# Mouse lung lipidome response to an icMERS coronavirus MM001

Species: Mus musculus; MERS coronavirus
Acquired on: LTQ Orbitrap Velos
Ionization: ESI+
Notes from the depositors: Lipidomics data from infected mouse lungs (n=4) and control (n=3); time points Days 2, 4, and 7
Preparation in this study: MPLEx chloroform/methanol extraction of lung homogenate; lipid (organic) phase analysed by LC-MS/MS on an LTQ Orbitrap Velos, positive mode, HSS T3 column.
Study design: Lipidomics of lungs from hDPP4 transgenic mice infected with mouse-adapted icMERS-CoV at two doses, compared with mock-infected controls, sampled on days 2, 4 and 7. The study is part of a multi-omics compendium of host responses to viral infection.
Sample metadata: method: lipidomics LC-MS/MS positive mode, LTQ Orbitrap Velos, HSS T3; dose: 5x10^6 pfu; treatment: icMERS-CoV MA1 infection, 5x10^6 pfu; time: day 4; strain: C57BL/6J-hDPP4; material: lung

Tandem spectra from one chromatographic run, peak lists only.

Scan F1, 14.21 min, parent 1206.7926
117.091: 9%; 121.065: 20%; 131.070: 14%; 133.086: 100%; 135.080: 10%;
147.080: 21%; 149.096: 13%; 163.112: 8%; 165.092: 10%; 177.112: 16%;
193.124: 6%; 247.205: 71%; 273.221: 7%; 291.231: 49%

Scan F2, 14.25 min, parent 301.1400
123.117: 1%; 139.111: 1%; 140.143: 16%; 141.146: 4%; 149.059: 1%;
219.155: 1%; 240.233: 1%; 259.204: 1%; 263.733: 3%; 264.234: 5%;
277.764: 1%; 278.831: 1%; 283.206: 2%; 301.141: 100%

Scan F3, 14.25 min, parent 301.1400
123.083: 7%; 140.182: 83%; 141.171: 54%; 169.179: 14%; 199.229: 7%;
227.196: 7%; 241.297: 17%; 243.145: 14%; 245.037: 30%; 259.256: 7%;
264.133: 71%; 265.239: 18%; 283.327: 100%; 284.327: 17%

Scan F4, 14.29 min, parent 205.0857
107.102: 4%; 121.165: 2%; 134.998: 12%; 135.828: 1%; 140.975: 2%;
147.036: 2%; 149.079: 100%; 149.860: 2%; 163.201: 1%; 164.102: 3%

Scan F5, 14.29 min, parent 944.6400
90.063: 11%; 121.064: 10%; 131.070: 9%; 133.086: 100%; 134.089: 17%;
147.080: 11%; 149.095: 7%; 165.090: 9%; 177.111: 12%; 247.206: 39%;
248.209: 27%; 291.232: 30%; 292.235: 24%; 293.237: 8%

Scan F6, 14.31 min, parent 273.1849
149.164: 3%; 151.177: 1%; 175.114: 1%; 213.155: 1%; 215.189: 2%;
217.160: 11%; 227.204: 2%; 231.232: 2%; 255.172: 100%; 256.188: 3%

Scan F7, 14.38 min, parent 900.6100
90.063: 14%; 121.065: 17%; 131.070: 10%; 133.086: 100%; 134.089: 24%;
147.080: 12%; 165.091: 10%; 177.112: 17%; 247.205: 44%; 248.209: 33%;
249.212: 9%; 291.232: 39%; 292.235: 36%; 293.238: 13%

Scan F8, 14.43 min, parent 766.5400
121.065: 11%; 131.070: 14%; 133.086: 100%; 147.080: 9%; 165.091: 13%;
175.096: 10%; 177.112: 30%; 209.117: 6%; 221.138: 7%; 247.205: 30%;
273.221: 7%; 291.232: 61%; 335.258: 9%; 766.533: 5%

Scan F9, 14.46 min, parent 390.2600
135.111: 2%; 154.118: 3%; 172.131: 16%; 219.187: 21%; 235.235: 2%;
292.241: 100%; 306.239: 7%; 307.216: 1%; 372.322: 2%

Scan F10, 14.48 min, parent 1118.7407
117.091: 6%; 121.065: 24%; 131.070: 12%; 133.086: 100%; 135.080: 8%;
147.080: 18%; 149.096: 11%; 163.111: 8%; 165.090: 12%; 175.095: 6%;
177.112: 13%; 191.107: 5%; 247.205: 65%; 291.232: 49%

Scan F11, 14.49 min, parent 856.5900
90.063: 13%; 121.065: 15%; 131.070: 10%; 133.086: 100%; 134.089: 23%;
147.080: 13%; 165.091: 13%; 177.112: 17%; 247.206: 35%; 248.209: 31%;
249.212: 9%; 291.232: 36%; 292.235: 35%; 293.238: 15%

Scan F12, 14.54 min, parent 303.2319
149.121: 3%; 175.190: 4%; 187.240: 4%; 189.221: 4%; 191.178: 3%;
201.135: 12%; 215.204: 7%; 219.170: 6%; 233.173: 8%; 243.268: 6%;
247.259: 9%; 257.237: 13%; 267.242: 26%; 285.229: 100%

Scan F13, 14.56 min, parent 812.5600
90.063: 13%; 121.065: 16%; 131.070: 9%; 133.086: 100%; 134.089: 25%;
147.080: 12%; 165.091: 13%; 177.112: 16%; 247.205: 35%; 248.208: 32%;
249.212: 10%; 291.232: 36%; 292.235: 36%; 293.238: 15%

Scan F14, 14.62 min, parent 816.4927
184.020: 4%; 441.496: 2%; 617.562: 2%; 630.963: 3%; 631.712: 17%;
673.136: 2%; 711.547: 3%; 722.533: 2%; 755.664: 2%; 780.515: 4%;
781.646: 3%; 784.613: 4%; 798.619: 20%; 799.612: 100%

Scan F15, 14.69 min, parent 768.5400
90.063: 21%; 121.065: 38%; 122.068: 13%; 133.086: 100%; 134.089: 30%;
147.080: 25%; 165.091: 19%; 184.073: 13%; 247.205: 66%; 248.209: 55%;
249.212: 20%; 291.232: 31%; 292.235: 35%; 293.238: 15%

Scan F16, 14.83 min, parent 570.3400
104.107: 4%; 105.111: 1%; 125.000: 2%; 184.073: 100%; 185.077: 35%;
186.077: 20%; 207.998: 1%; 227.200: 2%; 483.247: 4%; 552.336: 1%

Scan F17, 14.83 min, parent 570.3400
125.026: 1%; 184.097: 71%; 185.092: 24%; 186.086: 13%; 227.257: 1%;
385.297: 2%; 465.370: 3%; 483.452: 3%; 503.387: 3%; 550.531: 4%;
551.510: 45%; 552.464: 100%; 553.538: 10%; 561.417: 5%

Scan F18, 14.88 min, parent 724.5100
90.019: 22%; 90.063: 17%; 121.065: 23%; 133.086: 100%; 134.089: 34%;
147.080: 18%; 165.091: 17%; 177.111: 24%; 184.073: 24%; 247.205: 35%;
248.208: 28%; 291.232: 50%; 292.235: 35%; 293.238: 18%

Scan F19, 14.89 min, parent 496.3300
104.107: 46%; 105.110: 14%; 106.111: 2%; 125.000: 4%; 127.003: 1%;
184.073: 100%; 185.077: 37%; 186.077: 29%; 258.111: 1%; 312.260: 2%;
313.263: 3%; 478.320: 4%; 496.330: 4%

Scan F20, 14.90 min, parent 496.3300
104.116: 7%; 105.129: 3%; 184.086: 22%; 185.073: 8%; 186.052: 6%;
423.922: 1%; 429.473: 5%; 476.424: 4%; 477.480: 14%; 478.415: 100%;
479.428: 3%; 484.777: 2%; 490.263: 9%; 490.880: 2%

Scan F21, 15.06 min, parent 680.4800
90.063: 19%; 121.064: 21%; 133.086: 100%; 134.089: 29%; 147.081: 11%;
165.091: 19%; 177.112: 25%; 184.073: 37%; 247.205: 29%; 248.208: 25%;
249.212: 11%; 291.232: 38%; 292.235: 44%; 293.238: 22%

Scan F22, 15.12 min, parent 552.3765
239.237: 8%; 282.128: 2%; 489.436: 2%; 492.438: 5%; 493.461: 7%;
494.456: 100%; 495.425: 3%; 496.483: 4%; 507.553: 3%; 520.466: 2%;
534.453: 23%; 535.540: 12%; 543.804: 5%; 546.346: 2%

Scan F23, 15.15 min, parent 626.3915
356.253: 65%; 441.524: 22%; 495.551: 13%; 526.612: 11%; 566.465: 12%;
567.463: 13%; 568.572: 23%; 590.717: 7%; 594.598: 11%; 604.250: 8%;
608.512: 39%; 609.574: 23%; 617.731: 100%; 618.585: 15%

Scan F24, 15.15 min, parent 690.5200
90.063: 7%; 102.067: 5%; 117.091: 8%; 131.070: 5%; 133.086: 100%;
134.089: 17%; 135.091: 4%; 175.096: 5%; 177.112: 30%; 178.116: 6%;
184.073: 12%; 221.138: 5%; 504.307: 3%; 505.314: 4%

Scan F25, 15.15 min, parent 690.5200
177.156: 5%; 221.169: 4%; 251.810: 4%; 265.149: 4%; 273.755: 4%;
320.772: 4%; 503.402: 13%; 504.397: 53%; 505.421: 89%; 582.429: 4%;
591.129: 38%; 672.450: 18%; 673.514: 40%; 682.199: 100%

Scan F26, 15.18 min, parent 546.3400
104.107: 4%; 105.110: 1%; 120.966: 2%; 184.073: 100%; 185.077: 38%;
186.077: 23%; 207.998: 18%; 339.289: 9%; 441.238: 1%; 459.248: 9%;
528.334: 3%; 546.332: 4%

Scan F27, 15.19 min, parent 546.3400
184.075: 66%; 185.069: 25%; 186.062: 15%; 208.014: 6%; 361.423: 1%;
417.379: 2%; 441.323: 5%; 459.328: 5%; 474.952: 1%; 526.461: 3%;
527.453: 12%; 528.427: 100%; 529.476: 5%; 537.923: 14%

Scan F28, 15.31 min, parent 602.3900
90.063: 10%; 91.064: 4%; 102.067: 6%; 104.107: 6%; 131.070: 5%;
133.086: 100%; 134.089: 19%; 135.090: 6%; 177.112: 22%; 178.115: 7%;
179.116: 4%; 184.073: 3%; 417.255: 5%; 498.169: 3%

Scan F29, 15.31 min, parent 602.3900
295.833: 1%; 320.970: 1%; 415.256: 8%; 416.337: 31%; 417.318: 41%;
461.462: 2%; 494.941: 2%; 503.135: 20%; 544.512: 10%; 572.549: 2%;
584.658: 8%; 585.558: 27%; 594.138: 100%; 594.923: 2%

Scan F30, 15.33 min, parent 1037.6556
104.107: 19%; 125.000: 2%; 184.073: 100%; 258.109: 1%; 476.313: 4%;
494.323: 19%; 526.328: 1%; 544.339: 3%

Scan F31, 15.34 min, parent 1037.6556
476.391: 13%; 494.396: 83%; 508.426: 8%; 526.410: 10%; 544.389: 100%;
545.227: 1%; 558.504: 7%; 647.482: 41%; 677.411: 6%; 978.746: 2%;
1019.661: 1%

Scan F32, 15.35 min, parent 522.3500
104.107: 3%; 125.000: 1%; 184.073: 100%; 185.077: 37%; 186.077: 26%;
504.334: 4%; 522.345: 6%

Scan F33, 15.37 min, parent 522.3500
184.111: 62%; 185.115: 29%; 186.148: 18%; 502.496: 4%; 503.696: 2%;
504.482: 100%; 505.415: 3%

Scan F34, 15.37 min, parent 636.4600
90.063: 17%; 121.065: 23%; 133.086: 100%; 134.089: 34%; 147.080: 12%;
165.091: 26%; 177.112: 18%; 184.073: 31%; 247.206: 30%; 248.209: 30%;
249.212: 14%; 291.232: 31%; 292.235: 47%; 293.238: 33%

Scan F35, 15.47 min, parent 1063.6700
494.446: 7%; 495.466: 7%; 502.469: 10%; 520.452: 88%; 526.459: 10%;
534.484: 6%; 544.465: 100%; 558.457: 8%; 568.471: 8%; 569.462: 11%;
570.474: 8%; 672.620: 4%; 703.515: 8%; 727.588: 9%

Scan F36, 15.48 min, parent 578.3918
184.088: 28%; 391.458: 2%; 491.077: 2%; 507.138: 3%; 518.512: 2%;
519.761: 4%; 520.418: 100%; 533.494: 2%; 546.643: 2%; 559.810: 2%;
560.524: 11%; 561.464: 13%; 569.632: 7%; 570.618: 2%

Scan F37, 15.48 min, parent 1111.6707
104.107: 19%; 125.000: 3%; 184.073: 100%; 544.339: 2%; 550.328: 4%;
568.339: 14%

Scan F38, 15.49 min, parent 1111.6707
526.428: 9%; 544.452: 81%; 550.424: 16%; 558.473: 5%; 568.459: 100%;
582.485: 9%; 647.587: 35%; 751.594: 6%; 1052.754: 2%; 1093.857: 1%

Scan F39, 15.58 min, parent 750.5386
121.065: 19%; 133.086: 86%; 147.080: 17%; 165.091: 15%; 177.112: 15%;
184.073: 19%; 247.205: 50%; 291.232: 58%; 564.373: 17%; 592.367: 13%;
647.424: 12%; 648.430: 100%; 666.441: 22%; 732.486: 13%

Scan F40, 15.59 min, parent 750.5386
177.066: 3%; 265.144: 2%; 291.255: 7%; 309.154: 2%; 335.270: 6%;
353.325: 2%; 579.436: 4%; 617.581: 2%; 647.569: 4%; 648.538: 22%;
661.581: 2%; 705.571: 100%; 706.637: 2%; 732.604: 12%

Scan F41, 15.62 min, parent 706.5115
121.065: 21%; 131.070: 8%; 133.086: 100%; 134.089: 8%; 147.080: 14%;
149.096: 7%; 165.091: 18%; 177.112: 19%; 184.073: 89%; 247.205: 47%;
248.208: 16%; 291.232: 54%; 292.235: 15%; 706.511: 10%

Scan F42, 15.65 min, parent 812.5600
90.063: 17%; 121.065: 22%; 133.086: 100%; 134.089: 27%; 147.080: 19%;
165.091: 18%; 177.112: 19%; 184.073: 19%; 247.206: 45%; 248.209: 34%;
249.212: 14%; 291.232: 38%; 292.235: 36%; 293.238: 15%

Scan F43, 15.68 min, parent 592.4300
104.107: 14%; 121.065: 16%; 133.086: 44%; 134.089: 17%; 165.091: 15%;
166.094: 9%; 184.073: 100%; 247.206: 14%; 248.209: 16%; 249.212: 10%;
291.232: 16%; 292.235: 21%; 293.238: 16%; 533.254: 23%

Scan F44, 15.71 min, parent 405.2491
135.066: 3%; 219.124: 4%; 220.107: 2%; 247.119: 1%; 274.167: 2%;
291.194: 18%; 303.181: 100%; 318.181: 1%; 321.192: 9%; 375.252: 56%;
405.248: 2%

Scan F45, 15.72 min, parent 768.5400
90.063: 17%; 121.065: 20%; 131.070: 11%; 133.086: 100%; 134.089: 23%;
147.080: 16%; 149.096: 12%; 165.091: 16%; 177.112: 17%; 247.206: 36%;
248.209: 27%; 291.232: 41%; 292.235: 34%; 293.238: 18%

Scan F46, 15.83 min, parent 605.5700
184.042: 12%; 221.176: 4%; 246.120: 15%; 367.257: 8%; 520.503: 11%;
547.309: 100%; 550.354: 10%; 557.769: 12%; 570.469: 13%; 587.461: 30%;
588.457: 82%; 596.465: 5%; 599.686: 4%; 605.567: 88%

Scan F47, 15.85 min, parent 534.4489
195.067: 7%; 198.133: 9%; 337.365: 6%; 339.382: 17%; 432.311: 17%;
473.326: 5%; 476.380: 4%; 488.510: 4%; 499.315: 4%; 516.448: 100%;
517.454: 36%; 525.354: 4%; 526.187: 7%; 534.446: 66%

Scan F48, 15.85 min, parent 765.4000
116.070: 18%; 131.070: 13%; 133.086: 36%; 175.095: 8%; 177.112: 9%;
184.073: 100%; 185.078: 10%; 247.206: 8%; 271.735: 6%; 291.232: 9%;
292.235: 8%; 318.914: 6%; 421.492: 6%; 652.604: 6%

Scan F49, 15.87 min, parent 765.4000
580.689: 21%; 624.669: 9%; 661.914: 11%; 662.644: 41%; 663.424: 9%;
693.805: 11%; 698.504: 13%; 705.643: 21%; 707.816: 25%; 729.641: 13%;
742.203: 11%; 747.664: 100%; 748.846: 39%; 756.956: 14%

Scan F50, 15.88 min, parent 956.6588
91.054: 5%; 117.091: 6%; 121.065: 35%; 131.070: 10%; 133.086: 85%;
135.080: 11%; 147.080: 27%; 149.096: 13%; 163.112: 12%; 165.091: 13%;
177.112: 12%; 184.073: 12%; 261.221: 100%; 305.247: 45%

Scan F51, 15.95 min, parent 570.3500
104.107: 52%; 105.110: 16%; 106.111: 2%; 124.999: 1%; 130.086: 2%;
184.073: 100%; 185.077: 33%; 186.077: 20%; 258.109: 1%; 259.112: 1%;
509.204: 2%; 552.334: 10%; 570.344: 32%

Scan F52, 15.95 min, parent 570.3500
184.059: 26%; 185.054: 8%; 186.037: 3%; 509.346: 2%; 550.451: 3%;
551.434: 93%; 552.404: 100%; 553.540: 2%

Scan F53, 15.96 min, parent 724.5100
90.063: 19%; 121.065: 20%; 131.070: 13%; 133.086: 100%; 134.089: 29%;
147.080: 17%; 165.091: 16%; 177.111: 14%; 184.073: 29%; 247.205: 35%;
248.208: 23%; 291.231: 36%; 292.235: 36%; 293.237: 20%

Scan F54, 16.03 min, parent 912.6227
117.091: 6%; 121.065: 19%; 131.070: 12%; 133.086: 100%; 147.080: 17%;
149.096: 8%; 163.112: 7%; 165.091: 14%; 175.097: 6%; 177.112: 18%;
184.073: 8%; 261.221: 70%; 287.237: 7%; 305.247: 68%

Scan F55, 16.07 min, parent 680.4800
90.063: 23%; 121.065: 19%; 133.086: 100%; 134.089: 35%; 147.080: 14%;
149.096: 11%; 165.090: 20%; 177.112: 22%; 247.205: 33%; 248.208: 28%;
249.211: 12%; 291.232: 39%; 292.235: 48%; 293.238: 24%

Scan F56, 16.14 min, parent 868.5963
117.091: 5%; 121.065: 18%; 131.070: 13%; 133.086: 100%; 147.080: 15%;
149.096: 7%; 163.111: 5%; 165.091: 15%; 175.096: 6%; 177.112: 20%;
184.073: 10%; 261.221: 61%; 287.236: 8%; 305.247: 63%

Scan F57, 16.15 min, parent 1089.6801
98.984: 1%; 104.107: 55%; 105.110: 9%; 125.000: 7%; 184.073: 100%;
185.077: 16%; 186.077: 5%; 258.109: 2%; 526.328: 3%; 527.332: 4%;
528.334: 3%; 544.339: 4%; 545.342: 6%; 546.345: 4%

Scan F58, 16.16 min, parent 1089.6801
526.408: 10%; 527.413: 15%; 528.552: 7%; 544.470: 79%; 545.434: 100%;
546.387: 42%; 558.413: 5%; 559.430: 7%; 560.464: 4%; 647.540: 21%;
648.529: 38%; 649.509: 21%; 1071.863: 3%; 1072.974: 3%

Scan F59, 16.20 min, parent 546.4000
104.107: 53%; 105.110: 19%; 121.065: 10%; 133.086: 31%; 165.091: 14%;
177.112: 7%; 184.073: 100%; 185.077: 35%; 186.077: 22%; 209.117: 6%;
247.205: 14%; 291.232: 23%; 403.232: 6%; 528.335: 12%

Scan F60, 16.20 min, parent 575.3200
106.050: 100%; 107.053: 8%; 121.065: 7%; 133.086: 26%; 134.089: 6%;
165.090: 7%; 177.111: 6%; 247.205: 5%; 248.209: 6%; 291.232: 11%;
292.234: 8%; 316.271: 6%; 389.305: 8%; 390.308: 55%
